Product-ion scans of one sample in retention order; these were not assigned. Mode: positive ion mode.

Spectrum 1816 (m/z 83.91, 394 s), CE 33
moz <- c(83.89)
y <- c(100)

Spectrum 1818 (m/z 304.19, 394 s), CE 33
moz <- c(286.76, 199.00, 286.11, 285.49, 110.90, 272.10, 271.10)
y <- c(100, 17, 4, 2, 2, 2, 1)

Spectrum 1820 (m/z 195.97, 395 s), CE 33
moz <- c(163.82, 181.71, 177.91, 178.97)
y <- c(100, 6, 1, 1)

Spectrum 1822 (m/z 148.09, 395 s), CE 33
moz <- c(129.96, 128.99, 101.90, 131.00, 100.91, 120.99, 148.26, 73.97, 119.04, 88.00)
y <- c(100, 72, 36, 22, 17, 12, 8, 6, 4, 4)

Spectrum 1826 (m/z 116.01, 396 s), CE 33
moz <- c(83.90, 116.04, 96.88, 86.84, 88.04, 97.84, 55.92, 98.84)
y <- c(100, 81, 9, 3, 2, 2, 2, 1)

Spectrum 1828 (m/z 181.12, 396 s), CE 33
moz <- c(133.92, 132.94, 163.01, 135.07, 149.08, 162.12, 132.09, 161.15, 164.10, 136.00)
y <- c(100, 65, 32, 23, 10, 8, 5, 4, 3, 1)

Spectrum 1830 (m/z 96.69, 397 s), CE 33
moz <- c(96.92, 95.95)
y <- c(100, 45)

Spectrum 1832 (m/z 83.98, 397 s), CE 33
moz <- c(83.93)
y <- c(100)

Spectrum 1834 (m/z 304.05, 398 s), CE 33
moz <- c(286.90, 199.12, 285.70, 271.03, 111.00, 272.07)
y <- c(100, 17, 5, 2, 2, 1)

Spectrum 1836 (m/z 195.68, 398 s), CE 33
moz <- c(163.82, 163.11, 181.79, 177.09, 178.08, 178.96)
y <- c(100, 12, 6, 3, 2, 1)

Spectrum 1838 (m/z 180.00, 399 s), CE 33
moz <- c(163.03, 132.93, 134.02, 162.14, 131.95, 135.06, 160.99, 151.08, 146.91, 148.03)
y <- c(100, 73, 49, 22, 18, 14, 10, 7, 5, 3)

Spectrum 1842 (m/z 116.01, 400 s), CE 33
moz <- c(83.89, 115.99, 96.81, 86.90, 83.01, 97.80, 55.94, 87.94, 99.00, 68.95)
y <- c(100, 84, 12, 3, 3, 2, 2, 2, 2, 1)

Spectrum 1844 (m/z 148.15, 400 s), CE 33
moz <- c(129.99, 128.98, 102.06, 130.99, 100.88, 120.92, 73.97, 118.85, 87.87, 103.00)
y <- c(100, 65, 37, 28, 14, 13, 6, 5, 4, 2)

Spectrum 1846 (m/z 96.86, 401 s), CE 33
moz <- c(96.83, 78.93, 69.02)
y <- c(100, 1, 1)

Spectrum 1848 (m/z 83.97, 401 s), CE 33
moz <- c(83.79, 82.80)
y <- c(100, 1)

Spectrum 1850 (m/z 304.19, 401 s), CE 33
moz <- c(286.93, 286.33, 199.03, 285.28, 111.00, 272.02)
y <- c(100, 21, 20, 2, 2, 2)

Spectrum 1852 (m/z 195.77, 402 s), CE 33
moz <- c(163.89, 181.86, 177.17, 178.11, 181.20, 179.12)
y <- c(100, 4, 2, 2, 1, 1)

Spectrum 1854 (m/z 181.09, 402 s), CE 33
moz <- c(134.00, 133.03, 163.00, 134.93, 149.03, 162.14, 164.09, 132.12, 161.22, 136.02)
y <- c(100, 61, 40, 24, 11, 9, 5, 5, 2, 2)

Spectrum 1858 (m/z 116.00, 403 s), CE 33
moz <- c(83.82, 115.88, 96.89, 86.88, 98.07, 88.01, 82.87, 99.00, 55.96, 69.00)
y <- c(100, 75, 14, 4, 3, 2, 2, 1, 1, 1)

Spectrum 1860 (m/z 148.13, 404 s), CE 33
moz <- c(129.95, 128.89, 101.94, 131.02, 100.83, 121.09, 118.94, 73.98, 87.91, 102.91)
y <- c(100, 74, 39, 32, 15, 14, 7, 7, 4, 3)

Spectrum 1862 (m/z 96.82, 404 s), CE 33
moz <- c(96.93, 95.88)
y <- c(100, 39)

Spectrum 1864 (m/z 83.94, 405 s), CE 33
moz <- c(83.77, 54.93)
y <- c(100, 1)

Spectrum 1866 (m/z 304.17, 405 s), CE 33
moz <- c(286.92, 199.15, 286.32, 285.19, 110.96, 271.95)
y <- c(100, 20, 16, 2, 2, 1)

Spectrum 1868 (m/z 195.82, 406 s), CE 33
moz <- c(163.94, 163.14, 181.76, 177.13, 178.09, 179.17)
y <- c(100, 9, 5, 3, 2, 2)

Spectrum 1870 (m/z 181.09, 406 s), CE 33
moz <- c(134.08, 133.07, 163.00, 135.04, 161.97, 148.83, 132.06, 163.97, 160.82, 152.02)
y <- c(100, 71, 36, 25, 7, 6, 6, 4, 3, 2)

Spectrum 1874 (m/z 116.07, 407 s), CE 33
moz <- c(83.81, 116.01, 96.83, 86.83, 97.98, 87.97, 72.98, 98.89, 69.00, 69.91)
y <- c(100, 75, 15, 4, 3, 3, 2, 2, 1, 1)

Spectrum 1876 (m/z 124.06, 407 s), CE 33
moz <- c(106.86, 123.89, 67.89, 105.92, 94.77, 79.02, 56.75, 81.12)
y <- c(100, 51, 7, 5, 4, 2, 2, 1)

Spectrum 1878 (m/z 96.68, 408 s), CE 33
moz <- c(96.92, 78.88)
y <- c(100, 2)

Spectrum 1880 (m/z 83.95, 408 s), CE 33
moz <- c(83.88)
y <- c(100)

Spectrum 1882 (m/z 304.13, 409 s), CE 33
moz <- c(286.82, 199.11, 285.43, 110.92, 271.14, 271.86)
y <- c(100, 18, 2, 1, 1, 1)

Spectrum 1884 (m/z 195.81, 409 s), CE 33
moz <- c(163.91, 163.01, 177.07, 178.02, 181.78, 179.11, 181.17)
y <- c(100, 11, 5, 4, 4, 2, 1)

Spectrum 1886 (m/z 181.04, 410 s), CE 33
moz <- c(134.04, 133.11, 163.07, 135.00, 162.17, 148.95, 132.10, 164.16, 161.12, 136.05)
y <- c(100, 64, 35, 21, 8, 6, 6, 3, 2, 1)

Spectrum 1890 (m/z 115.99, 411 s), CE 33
moz <- c(83.84, 115.83, 96.89, 86.90, 97.97, 87.99, 82.79, 98.99, 69.06, 55.92)
y <- c(100, 79, 17, 5, 3, 2, 2, 2, 2, 1)

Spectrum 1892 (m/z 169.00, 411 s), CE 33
moz <- c(141.11, 151.04, 149.94, 151.97, 121.98, 140.08, 122.98, 136.97, 131.98, 84.90)
y <- c(100, 67, 34, 19, 19, 15, 11, 6, 4, 3)

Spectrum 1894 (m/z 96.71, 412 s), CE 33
moz <- c(96.89, 78.82)
y <- c(100, 2)

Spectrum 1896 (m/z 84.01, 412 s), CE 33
moz <- c(83.85)
y <- c(100)

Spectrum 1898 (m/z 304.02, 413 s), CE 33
moz <- c(286.86, 199.16, 285.62, 110.93)
y <- c(100, 18, 5, 2)

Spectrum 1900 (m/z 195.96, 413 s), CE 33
moz <- c(163.94, 163.05, 178.02, 177.03, 179.05, 181.85, 181.25, 167.06, 134.16, 148.90)
y <- c(100, 21, 11, 8, 7, 4, 3, 3, 1, 1)

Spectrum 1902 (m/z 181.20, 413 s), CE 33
moz <- c(133.98, 133.01, 135.02, 162.94, 162.10, 163.97, 149.01, 136.14, 132.06, 160.96)
y <- c(100, 59, 29, 23, 7, 4, 4, 3, 3, 2)

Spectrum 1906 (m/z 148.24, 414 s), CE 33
moz <- c(129.91, 128.96, 130.91, 101.94, 100.97, 120.88, 118.92, 103.03, 73.82, 87.98)
y <- c(100, 55, 37, 36, 13, 12, 7, 5, 4, 4)

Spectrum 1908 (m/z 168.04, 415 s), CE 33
moz <- c(150.02, 151.07, 121.00, 149.18, 121.92, 140.11, 138.99, 134.86, 83.85, 122.96)
y <- c(100, 48, 46, 40, 34, 17, 12, 12, 12, 6)

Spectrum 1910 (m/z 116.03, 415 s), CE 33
moz <- c(83.80, 115.89, 96.92, 86.81, 97.96, 87.97, 98.93, 55.99, 68.92, 72.88)
y <- c(100, 72, 20, 5, 4, 3, 3, 2, 2, 2)

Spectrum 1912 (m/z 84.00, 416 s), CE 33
moz <- c(83.88)
y <- c(100)

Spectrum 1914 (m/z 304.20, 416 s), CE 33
moz <- c(286.89, 199.25, 285.43, 111.02)
y <- c(100, 15, 2, 1)

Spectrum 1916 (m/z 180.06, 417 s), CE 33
moz <- c(163.08, 133.96, 132.99, 162.13, 135.09, 131.97, 161.01, 150.93, 146.96, 122.98)
y <- c(100, 84, 82, 24, 21, 14, 12, 9, 5, 4)

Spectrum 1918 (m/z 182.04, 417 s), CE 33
moz <- c(134.06, 133.11, 134.98, 163.92, 163.02, 135.99, 162.02, 165.03, 160.91, 104.98)
y <- c(100, 52, 35, 13, 5, 5, 4, 3, 2, 1)

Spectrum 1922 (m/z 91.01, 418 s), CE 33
moz <- c(90.94, 72.94, 61.79, 71.88, 73.94)
y <- c(100, 11, 2, 1, 1)

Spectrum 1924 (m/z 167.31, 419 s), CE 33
moz <- c(120.94, 148.93, 149.87, 139.08, 83.84, 147.96, 119.98, 140.04, 138.05, 123.04)
y <- c(100, 63, 28, 25, 17, 17, 15, 12, 10, 10)

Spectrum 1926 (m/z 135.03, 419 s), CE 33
moz <- c(134.91, 88.94, 106.97, 116.94, 117.84, 115.98, 88.02, 107.95, 72.98, 74.01)
y <- c(100, 43, 13, 12, 8, 5, 3, 2, 2, 2)

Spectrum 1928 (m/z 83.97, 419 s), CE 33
moz <- c(83.83, 54.93)
y <- c(100, 1)

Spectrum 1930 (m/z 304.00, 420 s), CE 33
moz <- c(286.82, 199.08, 285.45, 110.96)
y <- c(100, 20, 3, 2)

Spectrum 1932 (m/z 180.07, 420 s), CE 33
moz <- c(162.93, 133.02, 134.10, 135.09, 161.90, 131.94, 160.88, 150.93, 122.89, 152.06)
y <- c(100, 77, 71, 20, 18, 13, 10, 7, 4, 3)

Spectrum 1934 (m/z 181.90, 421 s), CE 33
moz <- c(133.97, 132.99, 134.95, 163.89, 163.08, 135.99, 161.99, 165.04, 160.84, 148.92)
y <- c(100, 49, 38, 12, 7, 6, 3, 2, 2, 2)

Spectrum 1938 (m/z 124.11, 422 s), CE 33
moz <- c(106.91, 123.93, 67.93, 94.99, 78.79, 80.89, 56.90, 95.99, 105.01)
y <- c(100, 60, 6, 4, 3, 2, 1, 1, 1)

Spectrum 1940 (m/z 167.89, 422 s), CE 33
moz <- c(149.98, 120.88, 151.06, 149.07, 121.97, 139.00, 140.03, 83.95, 123.02, 84.93)
y <- c(100, 64, 51, 38, 28, 19, 18, 15, 5, 4)

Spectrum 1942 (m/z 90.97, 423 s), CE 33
moz <- c(90.95, 72.91, 61.95)
y <- c(100, 14, 1)

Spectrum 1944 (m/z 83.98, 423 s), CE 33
moz <- c(83.85, 82.87)
y <- c(100, 2)

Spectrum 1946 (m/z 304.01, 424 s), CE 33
moz <- c(286.91, 199.11, 286.26, 285.07, 111.06)
y <- c(100, 22, 13, 2, 1)

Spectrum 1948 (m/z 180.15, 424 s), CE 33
moz <- c(133.94, 133.00, 163.07, 134.92, 162.11, 161.05, 131.89, 151.03, 122.88, 180.11)
y <- c(100, 82, 70, 22, 21, 10, 10, 5, 3, 2)

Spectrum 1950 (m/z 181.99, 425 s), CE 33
moz <- c(133.98, 133.04, 134.98, 163.89, 136.03, 163.02, 164.99, 161.96, 160.83)
y <- c(100, 45, 40, 15, 5, 5, 3, 3, 2)

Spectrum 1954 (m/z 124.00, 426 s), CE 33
moz <- c(106.86, 123.89, 67.90, 94.91, 78.90, 56.93, 80.85)
y <- c(100, 48, 5, 5, 3, 1, 1)

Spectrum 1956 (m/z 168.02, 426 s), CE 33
moz <- c(149.86, 151.02, 149.07, 120.89, 122.03, 140.01, 138.93, 83.86, 122.92, 84.91)
y <- c(100, 60, 46, 45, 35, 18, 16, 15, 7, 6)

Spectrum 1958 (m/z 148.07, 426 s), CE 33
moz <- c(130.02, 128.99, 101.92, 131.02, 100.86, 120.97, 73.86, 118.90, 114.86, 88.10)
y <- c(100, 67, 36, 30, 13, 13, 9, 6, 4, 3)

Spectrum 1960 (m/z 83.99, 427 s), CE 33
moz <- c(83.86)
y <- c(100)

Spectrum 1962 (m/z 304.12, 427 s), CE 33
moz <- c(286.78, 199.10, 110.93, 285.29)
y <- c(100, 17, 2, 2)

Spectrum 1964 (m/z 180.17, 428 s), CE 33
moz <- c(133.98, 132.98, 163.06, 134.92, 162.01, 131.89, 161.01, 151.01, 179.87, 152.05)
y <- c(100, 71, 66, 21, 14, 8, 7, 3, 2, 2)

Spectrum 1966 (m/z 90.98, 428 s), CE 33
moz <- c(90.90, 72.93, 61.91)
y <- c(100, 17, 1)

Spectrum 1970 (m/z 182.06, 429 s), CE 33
moz <- c(134.08, 133.06, 135.04, 163.92, 163.04, 136.10, 161.94, 164.99, 160.88, 104.84)
y <- c(100, 47, 39, 21, 6, 5, 4, 3, 2, 2)

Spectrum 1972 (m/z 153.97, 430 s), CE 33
moz <- c(135.88, 135.15, 106.99, 124.84, 137.03, 153.90, 109.02, 94.97, 125.78, 120.91)
y <- c(100, 21, 5, 5, 4, 4, 4, 3, 3, 2)

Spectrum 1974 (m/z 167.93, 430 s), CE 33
moz <- c(149.94, 120.98, 150.95, 149.08, 121.92, 139.02, 140.11, 83.94, 122.96, 84.96)
y <- c(100, 73, 72, 49, 44, 25, 23, 19, 10, 7)

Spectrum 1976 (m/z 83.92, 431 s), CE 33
moz <- c(83.90)
y <- c(100)

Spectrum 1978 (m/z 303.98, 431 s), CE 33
moz <- c(286.73, 198.99, 285.08, 111.03)
y <- c(100, 18, 2, 2)

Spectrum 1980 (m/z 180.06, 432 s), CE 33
moz <- c(162.99, 133.02, 134.06, 161.91, 135.18, 161.05, 132.02, 180.19, 150.97, 123.02)
y <- c(100, 81, 80, 20, 20, 15, 11, 5, 4, 4)

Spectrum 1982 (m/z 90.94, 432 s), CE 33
moz <- c(90.95, 72.91, 61.90, 60.79, 71.96)
y <- c(100, 18, 2, 1, 1)

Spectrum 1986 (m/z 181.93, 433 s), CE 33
moz <- c(134.00, 132.96, 135.04, 163.92, 163.18, 136.03, 162.03, 165.02, 161.04, 180.10)
y <- c(100, 47, 40, 13, 8, 5, 4, 3, 2, 1)

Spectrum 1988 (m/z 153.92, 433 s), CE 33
moz <- c(135.86, 135.17, 125.04, 153.88, 108.99, 136.89, 106.91, 126.00, 94.81, 120.90)
y <- c(100, 22, 5, 5, 5, 4, 4, 3, 3, 2)

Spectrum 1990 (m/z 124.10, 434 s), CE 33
moz <- c(106.95, 123.94, 67.98, 106.04, 78.91, 94.92, 56.89)
y <- c(100, 57, 6, 4, 2, 2, 1)

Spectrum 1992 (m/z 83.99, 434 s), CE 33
moz <- c(83.95)
y <- c(100)

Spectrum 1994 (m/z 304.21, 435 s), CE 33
moz <- c(286.92, 199.18, 286.27, 285.47, 111.02)
y <- c(100, 18, 10, 3, 2)

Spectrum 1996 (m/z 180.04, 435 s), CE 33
moz <- c(162.98, 133.03, 134.05, 135.19, 161.91, 160.93, 132.08, 151.01, 123.07, 151.98)
y <- c(100, 57, 52, 20, 16, 13, 12, 5, 4, 3)

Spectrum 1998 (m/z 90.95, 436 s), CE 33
moz <- c(90.95, 72.96)
y <- c(100, 11)

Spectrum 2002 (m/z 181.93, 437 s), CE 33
moz <- c(134.01, 132.95, 135.02, 163.97, 163.21, 136.04, 162.02, 165.00, 161.02, 180.04)
y <- c(100, 50, 39, 19, 9, 5, 3, 2, 2, 1)

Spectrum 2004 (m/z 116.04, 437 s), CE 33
moz <- c(83.98, 115.95, 96.93, 97.97, 86.97, 88.01, 98.78, 72.82, 68.86, 55.95)
y <- c(100, 85, 20, 5, 5, 4, 3, 2, 2, 2)

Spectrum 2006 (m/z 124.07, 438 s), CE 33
moz <- c(106.90, 123.95, 106.29, 67.84, 94.97, 78.78, 56.87, 105.28)
y <- c(100, 76, 9, 7, 2, 2, 2, 1)

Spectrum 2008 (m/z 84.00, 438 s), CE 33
moz <- c(83.85)
y <- c(100)

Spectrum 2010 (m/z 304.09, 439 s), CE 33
moz <- c(287.07, 199.12, 286.25, 110.99, 285.37)
y <- c(100, 20, 19, 2, 1)

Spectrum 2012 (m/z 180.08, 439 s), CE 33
moz <- c(163.03, 133.96, 133.02, 162.14, 135.03, 160.97, 131.89, 151.14, 152.07, 122.89)
y <- c(100, 82, 76, 28, 25, 13, 13, 7, 5, 4)

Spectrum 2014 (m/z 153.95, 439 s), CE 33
moz <- c(135.91, 135.00, 153.90, 107.00, 109.04, 125.09, 136.99, 125.94, 94.98, 120.95)
y <- c(100, 13, 4, 4, 4, 3, 3, 2, 2, 1)

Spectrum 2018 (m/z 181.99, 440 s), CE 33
moz <- c(133.92, 132.99, 135.00, 163.87, 163.22, 136.08, 165.01, 162.09, 160.96, 153.09)
y <- c(100, 50, 40, 19, 10, 7, 4, 4, 2, 1)

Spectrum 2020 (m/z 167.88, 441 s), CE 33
moz <- c(149.93, 150.92, 121.01, 148.94, 140.07, 83.99, 121.98, 138.90, 123.05, 84.94)
y <- c(100, 90, 69, 47, 32, 30, 28, 21, 9, 8)

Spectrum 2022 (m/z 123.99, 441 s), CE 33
moz <- c(106.91, 123.89, 68.00, 106.02, 94.87, 78.91, 56.84, 80.93)
y <- c(100, 67, 7, 5, 3, 2, 2, 1)

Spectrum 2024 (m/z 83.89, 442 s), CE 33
moz <- c(83.86)
y <- c(100)

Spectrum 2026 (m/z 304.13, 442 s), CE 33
moz <- c(286.87, 199.26, 285.25, 110.97, 198.63)
y <- c(100, 15, 2, 2, 2)

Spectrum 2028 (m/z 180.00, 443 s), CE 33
moz <- c(163.02, 133.04, 134.02, 135.09, 161.93, 131.99, 161.03, 151.05, 122.93, 152.00)
y <- c(100, 68, 57, 21, 19, 15, 15, 7, 5, 4)

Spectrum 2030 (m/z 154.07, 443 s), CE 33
moz <- c(135.78, 135.13, 124.94, 137.02, 106.98, 154.02, 125.83, 109.00, 111.09, 108.03)
y <- c(100, 16, 6, 4, 4, 3, 3, 3, 2, 1)

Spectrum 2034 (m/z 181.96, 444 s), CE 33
moz <- c(134.06, 133.01, 135.09, 163.96, 163.09, 135.99, 165.11, 162.07, 161.01, 153.10)
y <- c(100, 53, 40, 27, 6, 5, 3, 3, 2, 1)

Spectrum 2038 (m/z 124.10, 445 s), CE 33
moz <- c(106.99, 123.87, 67.92, 94.94, 56.93, 78.94)
y <- c(100, 58, 6, 3, 2, 2)

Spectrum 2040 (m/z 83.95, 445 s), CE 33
moz <- c(83.92)
y <- c(100)

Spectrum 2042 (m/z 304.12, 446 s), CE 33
moz <- c(287.01, 286.35, 199.06, 110.97)
y <- c(100, 41, 21, 2)

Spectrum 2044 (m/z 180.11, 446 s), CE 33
moz <- c(163.00, 134.10, 133.05, 135.04, 161.93, 160.85, 132.04, 150.99, 122.94, 180.15)
y <- c(100, 98, 72, 29, 19, 14, 13, 6, 4, 4)

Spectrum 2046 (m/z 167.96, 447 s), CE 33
moz <- c(150.94, 149.92, 121.00, 149.00, 139.99, 122.01, 83.97, 138.98, 123.06, 84.90)
y <- c(100, 94, 61, 49, 36, 27, 27, 13, 8, 8)

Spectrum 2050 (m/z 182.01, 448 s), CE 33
moz <- c(133.95, 132.97, 135.05, 164.00, 163.24, 135.99, 165.05, 161.99, 161.03, 104.89)
y <- c(100, 48, 43, 20, 10, 6, 4, 4, 2, 1)

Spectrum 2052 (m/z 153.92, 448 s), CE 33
moz <- c(135.85, 135.08, 106.98, 125.03, 126.00, 153.91, 137.05, 108.92, 94.90, 110.99)
y <- c(100, 19, 4, 4, 3, 3, 3, 3, 2, 1)

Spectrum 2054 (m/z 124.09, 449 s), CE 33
moz <- c(106.89, 123.93, 67.76, 105.86, 95.00, 79.01, 56.88, 104.87)
y <- c(100, 67, 7, 4, 3, 2, 2, 1)

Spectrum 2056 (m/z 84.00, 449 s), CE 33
moz <- c(83.92)
y <- c(100)

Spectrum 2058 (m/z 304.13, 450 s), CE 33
moz <- c(286.74, 199.14, 285.33, 110.96)
y <- c(100, 16, 3, 2)

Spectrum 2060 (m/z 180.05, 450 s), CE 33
moz <- c(163.03, 133.98, 133.00, 162.09, 134.94, 160.95, 131.87, 151.00, 122.98, 180.21)
y <- c(100, 98, 88, 32, 29, 13, 12, 8, 5, 4)

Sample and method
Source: Nicotiana tabacum
Sample: method: LC-MS positive ion mode, Thermo LTQ; strain: White Burley; material: leaf
Study: M-CMV infected Nicotiana tabacum
